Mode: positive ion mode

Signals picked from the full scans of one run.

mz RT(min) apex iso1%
603.539 17.25 1.7e2 -
560.500 17.27 2.4e2 -
630.571 17.27 2.2e2 -
606.577 17.28 3.6e2 59
650.632 17.28 2.0e2 -
526.417 17.28 1.9e2 56
658.498 17.28 1.7e2 -
482.428 17.28 2.7e2 -
684.185 17.29 6.1e2 68
698.202 17.29 1.6e2 70
699.581 17.29 1.6e2 -
649.622 17.30 1.7e2 -
664.641 17.30 1.6e2 -
700.594 17.31 2.2e2 -
504.437 17.31 1.8e2 -
581.563 17.31 1.6e2 -
598.515 17.31 1.6e2 -
600.506 17.32 2.3e2 -
662.626 17.32 1.9e2 -
619.570 17.33 1.6e2 -
660.617 17.33 2.1e2 56
490.422 17.33 1.7e2 -
561.499 17.33 1.6e2 -
540.531 17.36 2.2e2 -
542.435 17.36 1.9e2 -
519.448 17.37 1.6e2 -
646.603 17.38 2.3e2 -
656.565 17.38 2.0e2 -
624.623 17.38 1.7e2 -
438.388 17.38 1.6e2 -
454.386 17.39 2.3e2 -
396.331 17.39 2.0e2 -
860.643 17.39 1.7e2 57
553.527 17.39 1.7e2 -
440.361 17.39 2.8e2 -
816.614 17.40 2.0e2 55
577.522 17.40 1.9e2 -
638.637 17.40 1.6e2 -
612.524 17.40 1.6e2 -
678.643 17.41 1.6e2 -
551.511 17.42 2.0e2 -
521.465 17.42 1.6e2 -
670.583 17.43 1.8e2 -
542.437 17.43 1.8e2 -
554.550 17.43 1.8e2 -
772.593 17.44 2.5e2 56
570.460 17.44 2.4e2 -
565.530 17.44 1.9e2 -
591.538 17.44 1.7e2 -
728.573 17.45 3.1e2 49
468.416 17.45 2.2e2 -
542.430 17.45 1.6e2 -
610.605 17.46 2.4e2 -
684.566 17.48 3.6e2 57
605.557 17.48 2.0e2 -
640.531 17.49 3.2e2 56
556.453 17.49 2.0e2 -
664.643 17.50 1.7e2 -
650.630 17.50 2.2e2 -
596.497 17.51 2.8e2 57
506.453 17.51 2.2e2 -
591.544 17.51 1.8e2 -
598.517 17.51 1.6e2 -
662.634 17.52 1.9e2 -
508.470 17.53 3.2e2 -
557.442 17.53 1.9e2 -
464.406 17.53 1.6e2 -
549.499 17.54 1.8e2 -
678.659 17.54 1.7e2 -
513.404 17.54 1.6e2 -
577.528 17.55 1.9e2 -
478.424 17.55 1.9e2 -
509.463 17.55 1.8e2 -
609.592 17.55 1.7e2 -
670.573 17.55 1.7e2 -
554.545 17.56 2.2e2 -
532.468 17.57 2.2e2 -
466.422 17.57 1.8e2 -
676.641 17.57 1.7e2 53
658.598 17.57 1.6e2 -
620.591 17.58 3.2e2 -
102.128 17.60 2.2e2 -
144.980 17.61 5.7e2 -
401.280 17.61 2.5e2 -
776.208 17.61 1.8e2 -
357.256 17.62 2.1e2 26
626.554 17.62 1.6e2 -
487.367 17.62 1.6e2 -
445.313 17.63 2.2e2 -
482.454 17.65 1.6e2 -
507.451 17.65 1.6e2 -
558.480 17.66 1.8e2 -
622.605 17.68 2.8e2 -
454.388 17.68 2.6e2 -
636.616 17.68 2.4e2 51
568.555 17.68 2.3e2 -
468.419 17.68 2.2e2 -
628.541 17.68 2.0e2 -
609.585 17.68 1.6e2 -
549.496 17.69 1.9e2 -
533.468 17.69 1.6e2 -
590.546 17.70 3.2e2 59
574.514 17.70 2.6e2 -
410.347 17.70 2.1e2 -
552.528 17.71 3.3e2 -
600.511 17.71 2.3e2 -
579.541 17.71 2.0e2 -
518.454 17.71 1.9e2 -
452.404 17.71 1.8e2 -
529.422 17.71 1.7e2 -
654.583 17.71 1.6e2 -
586.491 17.72 2.6e2 -
496.472 17.72 2.0e2 -
593.560 17.72 1.9e2 -
561.498 17.72 1.6e2 -
635.604 17.72 1.6e2 -
562.516 17.73 3.0e2 -
616.558 17.73 2.2e2 -
596.594 17.73 2.2e2 -
684.590 17.73 1.7e2 -
603.537 17.73 1.7e2 -
698.596 17.73 1.6e2 -
674.636 17.73 1.6e2 -
604.565 17.74 2.9e2 -
644.587 17.74 2.0e2 -
656.567 17.74 2.0e2 -
492.440 17.74 1.9e2 -
480.440 17.74 1.9e2 -
466.422 17.74 1.8e2 -
624.623 17.74 1.7e2 -
490.423 17.74 1.6e2 -
504.439 17.74 1.6e2 -
539.518 17.74 1.6e2 -
648.619 17.75 2.4e2 -
498.391 17.75 1.8e2 -
507.453 17.75 1.8e2 -
557.452 17.75 1.7e2 -
544.467 17.75 1.6e2 -
524.501 17.76 2.9e2 -
468.407 17.76 2.3e2 -
554.543 17.76 2.2e2 -
563.512 17.76 1.9e2 -
551.516 17.76 1.9e2 -
662.634 17.76 1.9e2 -
505.434 17.76 1.6e2 -
575.509 17.76 1.6e2 -
664.647 17.76 1.6e2 -
454.387 17.77 2.6e2 -
410.346 17.77 2.3e2 -
568.561 17.77 2.2e2 -
521.464 17.77 2.1e2 -
537.498 17.77 2.0e2 -
535.484 17.77 1.9e2 -
558.482 17.77 1.8e2 -
531.439 17.77 1.8e2 -
452.406 17.77 1.7e2 -
465.400 17.77 1.7e2 -
658.608 17.77 1.6e2 -
565.526 17.77 1.8e2 -
605.557 17.77 1.8e2 -
581.559 17.77 1.6e2 -
699.578 17.77 1.6e2 -
542.432 17.78 1.7e2 -
670.580 17.78 1.7e2 -
146.981 17.79 3.4e2 -
103.957 17.79 2.5e2 -
486.812 17.80 3.7e2 33
527.837 17.80 2.3e2 -
490.805 17.81 1.6e3 29
449.782 17.81 6.7e2 -
467.792 17.81 5.5e2 -
453.781 17.81 5.0e2 -
340.868 17.81 3.7e2 -
142.994 17.81 2.8e2 -
451.785 17.81 2.1e2 -
336.871 17.82 6.6e2 -
102.509 17.82 6.5e2 -
184.986 17.82 4.9e2 -
112.018 17.82 4.7e2 -
192.980 17.82 4.4e2 -
103.508 17.82 4.1e2 -
139.989 17.82 3.4e2 -
194.979 17.82 3.2e2 -
104.508 17.82 3.0e2 -
143.962 17.82 2.9e2 -
171.987 17.82 2.7e2 -
140.998 17.82 2.1e2 -
109.964 17.82 1.7e2 -
111.017 17.83 8.4e2 -
139.925 17.83 5.3e2 -
141.923 17.83 4.6e2 -
143.922 17.83 3.2e2 -
125.963 17.83 1.9e2 -
326.872 17.83 1.8e2 -
186.959 17.83 4.8e2 -
144.983 17.83 3.9e2 -
223.990 17.83 2.7e2 -
133.931 17.83 2.0e2 -
241.886 17.83 1.7e2 -
172.956 17.84 7.6e2 -
